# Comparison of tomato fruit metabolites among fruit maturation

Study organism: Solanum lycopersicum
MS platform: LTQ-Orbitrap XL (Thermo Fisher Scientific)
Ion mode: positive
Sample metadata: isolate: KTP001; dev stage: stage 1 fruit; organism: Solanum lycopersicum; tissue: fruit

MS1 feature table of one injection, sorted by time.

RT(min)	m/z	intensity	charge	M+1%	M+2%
40.34	380.042	3.0e4	-	-	-
40.37	432.238	1.2e5	1	24	-
40.46	491.300	2.1e5	1	35	6
40.46	199.153	6.4e4	-	-	-
40.46	327.019	5.9e4	-	-	-
40.46	235.175	5.3e4	-	-	-
40.46	235.188	4.6e4	-	-	-
40.50	199.156	5.7e4	-	-	-
40.56	327.026	4.8e4	-	-	-
40.59	268.227	5.1e4	-	-	-
40.62	327.012	5.8e4	-	-	-
40.62	235.176	5.0e4	-	-	-
40.68	106.086	3.4e4	-	-	-
40.68	578.134	3.1e4	-	-	-
40.74	578.201	4.5e4	-	-	-
40.74	578.151	3.0e4	-	-	-
40.81	199.156	6.0e4	-	-	-
40.84	577.889	2.9e4	-	-	-
40.90	327.016	5.0e4	-	-	-
40.90	256.227	2.9e4	-	-	-
40.97	235.184	9.7e4	-	-	-
40.97	199.150	5.7e4	-	-	-
40.97	378.044	3.2e4	-	-	-
40.97	376.047	3.1e4	-	-	-
41.03	235.175	4.0e4	-	-	-
41.16	577.826	3.8e4	-	-	-
41.22	199.153	5.9e4	-	-	-
41.22	577.851	3.0e4	-	-	-
41.29	577.978	4.4e4	-	-	-
41.32	201.008	4.1e4	-	-	-
41.32	577.950	3.3e4	-	-	-
41.35	235.176	5.6e4	-	-	-
41.35	578.099	3.2e4	-	-	-
41.42	578.166	3.2e4	-	-	-
41.42	578.044	3.1e4	-	-	-
41.51	327.039	4.3e4	-	-	-
41.51	578.026	3.9e4	-	-	-
41.51	577.853	3.3e4	-	-	-
41.51	167.107	3.2e4	-	-	-
41.54	199.156	6.3e4	-	-	-
41.58	235.177	8.2e4	-	-	-
41.58	378.212	3.5e4	-	-	-
41.67	327.032	4.8e4	-	-	-
41.67	476.277	3.5e4	-	-	-
41.74	327.021	4.7e4	-	-	-
41.74	406.243	3.3e4	-	-	-
41.80	327.027	4.6e4	-	-	-
41.80	577.928	3.6e4	-	-	-
41.80	577.880	3.3e4	-	-	-
41.83	577.862	3.0e4	-	-	-
41.83	316.285	3.0e4	-	-	-
41.90	578.100	4.3e4	-	-	-
42.06	578.011	3.3e4	-	-	-
42.12	130.008	4.6e4	-	-	-
42.12	578.089	2.9e4	-	-	-
42.22	199.158	5.4e4	-	-	-
42.22	327.035	5.1e4	-	-	-
42.22	578.342	3.9e4	-	-	-
42.22	578.270	3.1e4	-	-	-
42.28	327.030	4.0e4	-	-	-
42.35	578.318	3.2e4	-	-	-
42.44	578.058	3.3e4	-	-	-
42.44	811.919	3.2e4	-	-	-
42.47	327.039	5.6e4	-	-	-
42.47	578.162	3.1e4	-	-	-
42.51	578.018	3.2e4	-	-	-
42.51	578.037	3.1e4	-	-	-
42.54	616.177	9.0e4	-	-	-
42.54	578.225	2.9e4	-	-	-
42.60	518.324	5.7e4	-	-	-
42.60	578.100	4.5e4	-	-	-
42.60	578.108	4.4e4	-	-	-
42.60	327.043	3.6e4	-	-	-
42.60	578.135	3.1e4	-	-	-
42.67	223.064	4.2e4	-	-	-
42.67	110.020	3.5e4	-	-	-
42.67	617.180	3.0e4	-	-	-
42.70	529.277	5.2e4	-	-	-
42.73	235.176	5.7e4	-	-	-
42.76	552.353	4.1e4	-	-	-
42.76	325.237	4.1e4	-	-	-
42.76	577.867	2.9e4	-	-	-
42.79	278.248	4.3e4	-	-	-
42.79	578.172	3.0e4	-	-	-
42.83	235.169	3.4e4	-	-	-
42.83	578.082	2.9e4	-	-	-
42.86	524.322	1.3e5	1	29	-
42.86	578.206	3.5e4	-	-	-
43.02	235.185	6.5e4	-	-	-
43.02	327.060	5.1e4	-	-	-
43.05	118.086	3.8e4	-	-	-
43.05	378.045	3.7e4	-	-	-
43.05	578.153	3.3e4	-	-	-
43.11	199.158	5.0e4	-	-	-
43.15	577.813	3.7e4	-	-	-
43.15	818.412	3.7e4	-	-	-
43.18	327.064	5.7e4	-	-	-
43.21	235.176	4.4e4	-	-	-
43.24	302.305	4.3e4	-	-	-
43.27	578.051	3.6e4	-	-	-
43.27	278.248	3.3e4	-	-	-
43.27	327.079	3.3e4	-	-	-
43.34	577.991	3.0e4	-	-	-
43.40	327.059	4.1e4	-	-	-
43.44	199.154	6.7e4	-	-	-
43.47	577.879	3.2e4	-	-	-
43.79	435.274	4.4e4	-	-	-
43.79	578.306	3.1e4	-	-	-
43.79	578.256	3.1e4	-	-	-
43.82	352.321	3.4e4	-	-	-
43.88	235.185	9.1e4	-	-	-
43.88	199.154	5.6e4	-	-	-
43.88	578.102	2.9e4	-	-	-
43.95	235.187	3.7e4	-	-	-
44.05	127.039	1.5e5	-	-	-
44.05	199.180	6.2e4	-	-	-
44.05	327.064	5.2e4	-	-	-
44.05	235.174	4.0e4	-	-	-
44.05	578.063	3.4e4	-	-	-
44.08	578.072	4.3e4	-	-	-
44.08	327.060	3.8e4	-	-	-
44.21	199.153	6.5e4	-	-	-
44.21	327.055	3.3e4	-	-	-
44.21	577.731	3.0e4	-	-	-
44.27	235.175	5.9e4	-	-	-
44.27	327.067	4.6e4	-	-	-
44.30	478.293	1.2e5	1	19	-
44.30	200.201	6.0e4	-	-	-
44.30	577.772	4.1e4	-	-	-
44.30	294.243	3.1e4	-	-	-
44.30	577.838	3.0e4	-	-	-
44.34	280.263	1.1e5	1	19	-
44.37	327.073	5.4e4	-	-	-
44.40	578.054	3.1e4	-	-	-
44.47	132.004	7.5e4	-	-	-
44.47	199.155	5.5e4	-	-	-
44.47	578.139	3.7e4	-	-	-
44.59	313.992	2.9e4	-	-	-
44.63	327.061	5.3e4	-	-	-
44.63	578.198	3.4e4	-	-	-
44.63	578.093	3.0e4	-	-	-
44.72	327.053	4.9e4	-	-	-
44.72	578.185	3.2e4	-	-	-
44.82	578.109	3.0e4	-	-	-
44.88	327.071	5.4e4	-	-	-
44.88	577.981	3.6e4	-	-	-
44.88	118.086	3.5e4	-	-	-
44.88	577.973	3.1e4	-	-	-
44.91	235.175	5.6e4	-	-	-
44.94	235.176	4.8e4	-	-	-
44.94	578.006	3.6e4	-	-	-
44.94	578.036	3.0e4	-	-	-
45.01	577.904	3.1e4	-	-	-
45.04	578.024	3.3e4	-	-	-
45.11	294.243	3.1e4	-	-	-
45.17	577.788	3.8e4	-	-	-
45.17	478.293	3.2e4	-	-	-
45.20	199.157	7.0e4	-	-	-
45.24	327.046	4.4e4	-	-	-
45.27	327.040	4.1e4	-	-	-
45.30	235.185	8.9e4	-	-	-
45.40	520.340	1.4e5	1	25	-
45.40	199.159	5.5e4	-	-	-
45.43	235.169	2.9e4	-	-	-
45.46	577.925	3.1e4	-	-	-
45.49	199.156	5.6e4	-	-	-
45.53	577.969	3.3e4	-	-	-
45.56	327.051	5.2e4	-	-	-
45.56	578.184	3.0e4	-	-	-
45.59	235.187	4.9e4	-	-	-
45.62	633.494	5.5e4	1	31	-
45.69	327.057	4.0e4	-	-	-
45.69	327.066	3.5e4	-	-	-
45.69	578.175	3.4e4	-	-	-
45.72	578.221	3.7e4	-	-	-
45.72	578.127	3.4e4	-	-	-
45.78	327.048	4.1e4	-	-	-
45.88	327.042	5.9e4	-	-	-
45.88	273.170	3.3e4	-	-	-
46.01	199.153	7.0e4	-	-	-
46.01	578.108	3.1e4	-	-	-
46.01	577.955	3.0e4	-	-	-
46.01	578.143	3.0e4	-	-	-
46.04	327.038	4.7e4	-	-	-
46.07	199.155	6.1e4	-	-	-
46.07	577.989	3.9e4	-	-	-
46.07	578.084	3.8e4	-	-	-
46.07	578.073	3.4e4	-	-	-
46.10	327.060	3.9e4	-	-	-
46.10	578.051	3.1e4	-	-	-
46.14	577.891	3.6e4	-	-	-
46.17	350.305	4.6e4	-	-	-
46.20	327.053	4.6e4	-	-	-
46.23	235.175	3.9e4	-	-	-
46.26	520.340	8.4e4	1	27	-
46.26	455.240	3.6e4	-	-	-
46.30	434.262	1.1e5	-	-	-
46.30	199.155	6.3e4	-	-	-
46.33	198.370	3.2e4	-	-	-
46.39	251.201	5.9e4	-	-	-
